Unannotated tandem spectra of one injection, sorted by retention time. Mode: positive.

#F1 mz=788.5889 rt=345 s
(730.536 100)
(788.593 33)
(184.073 18)
(594.486 2)

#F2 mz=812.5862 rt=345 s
(754.534 100)
(627.531 41)
(184.073 25)
(618.179 5)
(752.515 5)
(794.604 3)
(339.291 2)
(341.295 2)
(754.613 1)

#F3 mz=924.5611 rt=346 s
(730.538 100)
(924.558 24)
(184.073 13)
(730.492 2)
(894.483 1)
(864.549 1)
(826.548 1)
(802.486 1)
(737.682 1)
(873.517 1)

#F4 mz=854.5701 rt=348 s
(854.568 100)
(577.516 15)
(184.073 15)
(837.546 2)
(794.500 1)
(851.814 1)

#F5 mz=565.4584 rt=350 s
(371.053 100)
(195.036 31)
(565.455 26)
(489.392 23)
(329.004 14)
(59.062 8)
(429.371 7)
(310.998 5)
(268.945 4)
(353.043 3)

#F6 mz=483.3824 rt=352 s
(117.038 100)
(283.170 82)
(409.349 74)
(59.062 57)
(199.110 44)
(284.179 41)
(409.334 39)
(99.023 24)
(409.367 10)
(89.063 9)

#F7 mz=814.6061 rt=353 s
(756.550 100)
(814.604 19)
(184.073 13)

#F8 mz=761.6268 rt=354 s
(703.571 100)
(184.074 32)
(761.624 12)
(685.562 1)

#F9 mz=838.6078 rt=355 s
(780.552 100)
(838.605 14)
(184.074 13)

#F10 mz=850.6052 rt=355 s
(792.551 100)
(850.604 17)
(184.074 15)
(780.553 3)

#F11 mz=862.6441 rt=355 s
(844.613 100)
(520.508 96)
(264.269 31)
(538.519 17)
(502.496 14)
(804.552 12)
(682.559 5)
(802.543 5)
(282.278 3)
(490.495 3)

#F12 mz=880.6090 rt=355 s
(603.533 100)
(863.589 22)
(845.614 7)
(521.510 5)
(520.510 2)
(781.558 1)
(539.529 1)

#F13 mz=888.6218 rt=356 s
(830.566 100)
(888.618 17)
(628.534 12)
(184.073 9)
(627.532 3)

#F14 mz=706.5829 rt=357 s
(706.582 100)
(184.073 30)
(185.076 13)
(186.077 10)
(688.569 2)
(187.080 1)
(125.000 1)
(704.301 1)

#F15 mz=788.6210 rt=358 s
(788.624 100)
(184.073 20)
(603.531 10)
(730.537 10)
(647.500 4)
(786.069 1)
(786.112 1)
(770.632 1)
(770.610 1)

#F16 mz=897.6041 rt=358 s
(703.573 100)
(184.073 19)
(897.600 17)

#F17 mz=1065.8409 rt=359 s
(703.576 100)
(725.554 80)
(1065.847 29)
(184.074 17)
(666.487 16)
(542.504 3)
(542.488 2)
(704.608 2)
(704.583 1)
(726.526 1)

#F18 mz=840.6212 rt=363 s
(782.565 100)
(840.619 14)
(184.073 12)

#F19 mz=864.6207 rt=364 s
(806.567 100)
(864.620 17)
(184.073 11)

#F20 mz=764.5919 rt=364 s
(706.537 100)
(623.503 68)
(184.073 25)
(337.274 6)
(725.558 1)

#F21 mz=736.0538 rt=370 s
(736.057 100)
(184.074 35)
(185.076 18)
(706.527 8)
(676.511 8)
(546.527 8)
(186.079 7)
(552.528 4)
(732.528 3)
(717.604 3)

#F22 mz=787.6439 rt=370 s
(729.587 100)
(184.072 33)
(727.573 6)
(185.076 1)
(550.332 1)

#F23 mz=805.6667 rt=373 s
(184.074 100)
(746.479 8)
(622.489 8)
(782.569 7)
(787.600 3)
(803.027 2)
(125.000 2)
(621.490 2)
(600.506 2)
(645.491 2)

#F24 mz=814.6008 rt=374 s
(806.566 100)
(629.546 72)
(756.551 51)
(184.073 21)
(628.542 3)
(673.514 3)
(341.305 1)

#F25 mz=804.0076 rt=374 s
(783.571 100)
(184.074 81)
(782.565 78)
(784.570 20)
(745.550 17)
(621.482 15)
(784.594 14)
(745.490 8)
(185.076 8)
(745.461 8)

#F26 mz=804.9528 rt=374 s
(783.572 100)
(184.074 93)
(745.471 70)
(621.482 61)
(784.567 60)
(782.567 40)
(746.563 35)
(785.565 22)
(185.078 15)
(785.599 14)

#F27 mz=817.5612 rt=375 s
(806.565 100)
(759.571 91)
(184.074 36)
(807.571 13)
(809.576 13)
(808.585 13)
(769.473 12)
(645.486 12)
(810.590 6)
(758.558 6)

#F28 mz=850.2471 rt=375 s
(850.250 100)
(355.071 43)
(371.102 32)
(445.119 20)
(429.087 16)
(815.205 11)
(341.020 10)
(281.051 10)
(645.488 6)
(266.998 5)

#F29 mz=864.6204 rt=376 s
(806.565 100)
(864.620 13)
(184.074 11)

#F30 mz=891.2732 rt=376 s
(833.587 100)
(832.580 31)
(184.074 19)
(891.280 15)
(806.583 5)
(614.556 3)
(806.556 3)
(629.582 2)
(830.529 2)
(185.075 1)

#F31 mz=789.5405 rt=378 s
(789.544 100)
(782.565 11)
(478.327 11)
(526.328 8)
(502.328 6)
(184.073 6)
(661.421 6)
(604.537 4)
(575.503 4)
(758.566 2)

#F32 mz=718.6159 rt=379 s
(184.073 100)
(185.076 20)
(700.581 4)
(124.999 2)
(716.278 2)
(86.097 1)

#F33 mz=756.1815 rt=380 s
(184.073 100)
(185.075 5)
(732.586 4)
(754.530 3)
(754.148 2)
(124.998 2)

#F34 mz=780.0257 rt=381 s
(759.570 100)
(758.566 73)
(184.073 56)
(760.571 47)
(721.473 12)
(597.483 9)
(185.076 7)
(575.501 3)
(761.572 1)
(186.077 1)

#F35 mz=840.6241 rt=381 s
(782.566 100)
(840.615 15)
(184.073 13)
(655.563 2)

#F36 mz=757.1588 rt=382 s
(184.073 100)
(185.075 10)
(502.336 3)
(733.521 3)
(732.575 3)
(125.001 2)
(575.503 2)
(628.933 2)
(754.533 1)
(666.442 1)

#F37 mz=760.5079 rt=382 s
(184.073 100)
(185.076 55)
(186.078 30)
(758.133 13)
(125.000 7)
(86.098 3)
(497.343 2)
(498.346 2)
(577.511 1)

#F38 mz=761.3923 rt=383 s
(184.074 100)
(185.077 42)
(186.078 31)
(759.135 5)
(187.080 4)
(125.000 3)

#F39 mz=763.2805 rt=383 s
(184.073 100)
(186.077 59)
(185.077 51)
(187.083 19)
(188.082 8)
(761.570 8)
(759.565 5)
(761.108 5)
(127.006 4)

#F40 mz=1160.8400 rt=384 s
(780.552 100)
(758.567 87)
(782.570 68)
(1160.837 65)
(804.550 53)
(781.551 53)
(759.572 34)
(805.547 27)
(783.573 20)
(184.073 17)

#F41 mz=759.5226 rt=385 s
(184.073 100)
(185.076 38)
(757.134 22)
(125.001 10)
(184.964 7)
(497.342 5)
(86.098 5)
(184.850 4)
(496.338 4)
(576.506 3)

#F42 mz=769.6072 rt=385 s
(580.536 100)
(758.567 22)
(579.533 11)
(752.547 7)
(184.073 6)
(721.478 4)
(759.569 3)
(597.483 3)
(760.573 1)
(761.575 1)

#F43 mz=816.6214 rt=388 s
(758.568 100)
(816.620 15)
(184.074 14)

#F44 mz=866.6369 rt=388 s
(808.582 100)
(866.635 16)
(184.073 11)

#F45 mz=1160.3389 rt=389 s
(780.551 100)
(758.573 97)
(1160.329 79)
(782.568 58)
(804.545 46)
(781.550 26)
(746.568 21)
(784.575 20)
(759.568 18)
(184.073 17)

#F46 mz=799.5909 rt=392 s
(799.594 100)
(184.074 21)
(784.582 16)
(796.584 15)
(785.588 14)
(797.590 13)
(185.076 5)
(186.079 3)
(773.576 2)
(544.343 1)

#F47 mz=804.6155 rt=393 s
(746.569 100)
(784.584 37)
(184.073 32)
(621.485 15)
(745.476 14)
(785.591 9)
(782.569 9)
(783.571 8)
(478.330 2)
(502.326 2)

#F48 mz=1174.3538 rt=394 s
(784.580 100)
(806.566 48)
(758.567 33)
(780.551 23)
(1174.360 20)
(746.565 18)
(772.586 18)
(184.074 11)
(785.587 11)
(807.567 6)

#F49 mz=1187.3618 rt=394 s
(784.584 100)
(806.563 78)
(1187.359 27)
(772.583 20)
(785.591 17)
(808.584 13)
(807.565 11)
(184.073 10)
(758.567 9)
(782.573 8)

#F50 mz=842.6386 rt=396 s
(784.582 100)
(842.635 13)
(184.074 12)

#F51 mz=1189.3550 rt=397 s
(784.582 100)
(785.586 80)
(808.584 39)
(1189.352 38)
(809.582 37)
(786.588 33)
(810.596 24)
(184.074 15)
(806.560 10)
(807.571 9)

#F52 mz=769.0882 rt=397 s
(184.073 100)
(753.588 47)
(731.607 28)
(185.076 19)
(694.516 14)
(627.526 14)
(769.083 11)
(186.077 10)
(579.533 7)
(747.490 6)

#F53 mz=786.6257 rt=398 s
(184.073 100)
(185.076 41)
(186.078 17)
(784.059 8)
(125.000 3)
(784.585 2)

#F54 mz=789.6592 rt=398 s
(731.604 100)
(184.073 27)
(730.485 10)
(784.583 3)
(772.585 3)
(606.496 2)
(713.600 1)

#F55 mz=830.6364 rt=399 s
(772.583 100)
(184.073 13)
(771.488 7)
(647.499 5)

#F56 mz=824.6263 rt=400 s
(766.573 100)
(824.619 23)
(184.073 15)

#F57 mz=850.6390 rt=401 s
(792.589 100)
(850.641 16)
(184.074 12)

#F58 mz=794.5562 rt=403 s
(184.074 100)
(736.575 99)
(735.495 31)
(611.501 24)
(185.077 19)
(735.568 12)
(186.078 8)
(589.521 6)
(785.583 4)
(760.583 4)

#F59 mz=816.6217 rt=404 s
(758.569 100)
(184.073 19)
(756.552 1)
(757.511 1)
(631.563 1)

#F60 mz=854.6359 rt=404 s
(796.585 100)
(854.638 19)
(184.073 10)

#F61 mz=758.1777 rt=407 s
(184.074 100)
(185.076 5)
(125.001 3)
(740.616 2)
(756.138 1)
(86.097 1)

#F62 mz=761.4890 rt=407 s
(184.074 100)
(185.076 38)
(759.143 18)
(125.001 9)
(184.963 5)
(497.342 4)
(86.098 4)
(496.338 3)
(578.522 2)
(505.349 2)

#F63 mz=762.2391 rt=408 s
(184.074 100)
(185.077 36)
(186.078 11)
(125.000 5)
(760.140 4)
(86.098 2)
(760.580 1)
(759.145 1)
(497.343 1)

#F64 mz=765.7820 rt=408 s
(580.536 100)
(184.074 78)
(186.078 37)
(185.077 31)
(624.503 12)
(579.538 11)
(187.081 11)
(625.514 10)
(706.485 6)
(761.606 5)

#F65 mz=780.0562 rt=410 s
(780.060 100)
(184.074 50)
(760.585 26)
(478.327 12)
(504.342 10)
(761.593 6)
(577.515 4)
(505.354 4)
(720.536 4)
(578.528 4)

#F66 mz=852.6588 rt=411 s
(794.604 100)
(852.657 13)
(184.074 12)

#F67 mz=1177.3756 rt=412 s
(760.582 100)
(834.599 50)
(761.593 15)
(1177.360 9)
(184.074 7)
(835.604 6)
(762.591 2)
(783.576 2)
(798.611 2)
(799.595 2)

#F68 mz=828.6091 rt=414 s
(828.611 100)
(770.600 19)
(184.074 18)
(825.949 1)

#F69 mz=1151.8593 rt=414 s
(760.582 100)
(782.565 92)
(761.588 83)
(783.571 47)
(184.075 15)
(723.494 9)
(810.602 8)
(758.559 7)
(798.603 7)
(787.608 6)

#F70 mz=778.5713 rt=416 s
(778.564 100)
(184.073 28)
(637.549 24)
(388.289 10)
(387.287 5)
(389.298 5)
(185.078 5)
(760.580 4)
(719.505 3)
(391.274 3)

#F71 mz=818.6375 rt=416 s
(760.583 100)
(184.074 20)
(810.596 18)

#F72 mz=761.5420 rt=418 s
(184.073 100)
(185.077 30)
(759.140 7)
(125.000 4)
(86.097 2)
(497.343 2)

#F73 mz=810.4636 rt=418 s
(184.074 100)
(807.999 22)
(125.001 9)
(524.370 8)
(184.963 7)
(86.098 4)
(526.329 3)
(185.074 3)
(506.358 3)
(627.527 3)

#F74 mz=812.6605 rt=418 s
(184.074 100)
(185.077 43)
(186.078 18)
(809.999 9)
(125.000 4)
(810.600 2)

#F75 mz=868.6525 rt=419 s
(810.599 100)
(868.654 15)
(184.073 11)

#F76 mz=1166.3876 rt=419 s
(786.599 100)
(760.583 51)
(787.596 11)
(184.074 8)
(761.573 4)
(788.602 3)
(810.603 2)
(808.575 2)
(758.568 2)
(1166.371 2)

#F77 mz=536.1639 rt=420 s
(536.168 100)
(281.053 95)
(519.139 37)
(503.108 35)
(415.039 33)
(326.964 19)
(341.018 15)
(147.064 15)
(299.063 10)
(221.086 10)

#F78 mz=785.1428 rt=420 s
(184.073 100)
(782.564 10)
(760.587 10)
(185.077 9)
(783.573 9)
(761.586 8)
(724.509 3)
(125.001 3)
(766.578 3)
(783.539 2)

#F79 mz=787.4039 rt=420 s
(184.073 100)
(185.076 35)
(785.075 17)
(125.000 8)
(525.372 4)
(86.098 4)
(184.962 4)
(524.370 3)
(604.536 2)

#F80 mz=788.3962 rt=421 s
(184.074 100)
(185.077 48)
(186.078 19)
(786.068 9)
(125.000 5)
(86.099 2)
(525.375 2)
(786.599 2)

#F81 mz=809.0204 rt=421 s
(184.074 100)
(625.515 66)
(749.506 63)
(787.601 34)
(788.608 31)
(786.596 22)
(750.513 21)
(789.610 16)
(603.537 15)
(626.521 14)

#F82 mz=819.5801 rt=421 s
(761.588 100)
(810.600 96)
(811.604 78)
(184.074 41)
(786.600 14)
(634.588 11)
(787.601 9)
(760.592 7)
(185.077 4)
(812.608 3)

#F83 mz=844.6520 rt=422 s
(786.599 100)
(844.653 14)
(184.074 12)

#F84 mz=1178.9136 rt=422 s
(786.600 100)
(787.604 14)
(810.606 12)
(760.582 10)
(811.602 7)
(184.074 7)
(761.593 5)
(784.590 4)
(809.585 2)
(788.603 2)

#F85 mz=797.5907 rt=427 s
(184.073 100)
(786.595 29)
(749.504 4)
(779.639 4)
(625.514 3)
(185.076 3)
(795.077 3)
(656.558 2)
(738.508 2)
(125.000 2)

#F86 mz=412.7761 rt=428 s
(319.195 100)
(337.203 14)
(323.227 13)
(232.980 7)
(320.205 6)
(293.004 6)
(311.011 3)
(125.001 3)
(347.216 3)
(86.097 3)

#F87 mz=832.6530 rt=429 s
(774.600 100)
(184.074 12)
(773.504 11)
(649.514 10)

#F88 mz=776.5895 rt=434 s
(385.274 100)
(392.292 47)
(635.538 30)
(184.074 8)
(508.283 7)
(718.574 4)
(307.300 4)
(758.547 4)
(294.314 3)
(185.076 2)

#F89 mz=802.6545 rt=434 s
(744.588 100)
(184.073 27)
(185.077 3)
(385.274 2)
(774.595 2)
(742.568 2)
(786.590 2)
(418.310 1)
(775.604 1)
(746.605 1)

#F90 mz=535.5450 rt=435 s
(265.272 100)
(264.269 94)
(517.518 22)
(283.283 14)
(282.281 13)
(252.269 10)
(253.272 9)
(505.512 6)
(271.281 2)
(270.283 2)

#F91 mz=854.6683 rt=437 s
(796.617 100)
(854.664 16)
(184.074 11)
(795.612 4)

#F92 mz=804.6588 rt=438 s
(746.606 100)
(804.654 21)
(184.074 15)
(253.089 2)

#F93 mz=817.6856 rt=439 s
(759.637 100)
(817.681 31)
(184.074 25)
(759.558 4)
(758.526 3)
(465.344 1)

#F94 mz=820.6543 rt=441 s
(762.598 100)
(184.074 16)

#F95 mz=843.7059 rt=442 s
(785.651 100)
(184.074 19)
(843.699 16)
(785.574 2)

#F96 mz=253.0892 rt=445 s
(195.037 100)
(116.968 63)
(59.063 41)
(253.090 11)
(134.978 5)
(114.953 3)
(88.937 3)
(152.990 2)

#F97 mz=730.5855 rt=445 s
(589.553 100)
(338.277 72)
(337.277 43)
(393.297 38)
(339.285 38)
(392.293 23)
(394.301 21)
(588.540 10)
(712.556 9)
(340.295 7)

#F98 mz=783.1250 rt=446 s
(184.073 100)
(760.585 19)
(599.553 12)
(765.660 11)
(764.650 11)
(185.076 10)
(762.583 9)
(724.559 7)
(641.563 5)
(724.487 4)

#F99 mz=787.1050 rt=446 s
(184.074 100)
(185.077 14)
(125.000 3)
(768.642 3)
(86.098 2)
(186.078 1)
(784.122 1)

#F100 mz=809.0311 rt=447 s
(749.562 100)
(184.073 63)
(625.570 62)
(788.614 61)
(789.620 35)
(750.573 16)
(624.559 15)
(625.529 11)
(626.567 8)
(749.502 8)

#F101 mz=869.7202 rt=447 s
(811.667 100)
(184.074 19)
(869.718 13)
(811.580 1)
(793.658 1)

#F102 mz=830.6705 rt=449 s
(772.621 100)
(830.669 26)
(184.074 13)

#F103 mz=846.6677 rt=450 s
(788.613 100)
(846.664 17)
(184.074 11)

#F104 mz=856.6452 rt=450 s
(856.640 100)
(798.630 69)
(184.073 17)
(797.621 4)
(788.615 1)
(185.079 1)

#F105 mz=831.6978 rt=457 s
(831.692 100)
(773.650 89)
(184.073 36)

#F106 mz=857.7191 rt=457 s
(799.660 100)
(184.073 16)
(798.632 2)

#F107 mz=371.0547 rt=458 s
(195.037 100)
(371.054 95)
(116.967 42)
(329.007 25)
(311.004 21)
(59.063 14)
(268.950 13)
(353.043 10)
(134.978 6)
(232.986 5)

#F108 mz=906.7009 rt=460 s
(848.650 100)
(906.700 15)
(184.074 10)
(821.651 5)
(762.574 1)

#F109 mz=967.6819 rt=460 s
(773.657 100)
(967.676 25)
(184.074 16)
(755.628 3)
(907.567 2)
(772.626 1)
(909.692 1)
(799.656 1)
(821.616 1)

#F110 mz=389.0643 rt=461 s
(195.037 100)
(116.968 27)
(371.055 20)
(389.066 7)
(134.978 4)
(152.989 2)
(329.010 2)

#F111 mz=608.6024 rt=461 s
(608.609 100)
(59.063 18)
(496.268 13)
(552.319 12)
(573.499 8)
(337.281 7)
(310.314 7)
(591.354 5)
(573.474 5)
(313.279 4)

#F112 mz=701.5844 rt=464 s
(701.575 100)
(59.063 35)
(495.267 8)
(551.318 2)
(684.495 2)
(439.208 2)
(607.417 2)
(184.071 2)
(551.342 1)
(250.259 1)

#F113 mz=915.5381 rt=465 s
(721.502 100)
(253.088 34)
(195.035 14)
(915.546 8)
(857.477 5)
(59.062 4)
(857.630 3)
(857.499 3)
(580.519 2)
(857.650 1)

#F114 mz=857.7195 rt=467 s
(799.665 100)
(184.074 18)
(857.715 11)
(798.639 1)

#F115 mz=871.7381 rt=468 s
(813.679 100)
(184.073 18)
(871.733 13)
(795.667 2)
(811.067 1)

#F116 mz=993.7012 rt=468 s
(799.657 100)
(184.073 15)
(933.614 12)
(813.677 7)
(835.656 4)
(933.644 4)
(814.685 2)
(830.483 1)
(830.528 1)
(798.631 1)

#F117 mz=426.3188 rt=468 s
(426.320 100)
(417.314 14)
(162.948 14)
(264.270 12)
(222.022 6)
(184.074 3)
(180.956 2)
(417.814 2)
(118.920 1)
(166.060 1)

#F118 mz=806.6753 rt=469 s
(748.620 100)
(184.074 22)
(665.585 5)
(777.106 4)
(389.310 2)
(604.600 2)
(586.583 2)
(386.276 2)
(747.607 1)
(766.531 1)

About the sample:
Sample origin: Homo sapiens
Material: fasted plasma
Method: positive mode QTOF
Clinical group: bipolar disorder (type I)
Title: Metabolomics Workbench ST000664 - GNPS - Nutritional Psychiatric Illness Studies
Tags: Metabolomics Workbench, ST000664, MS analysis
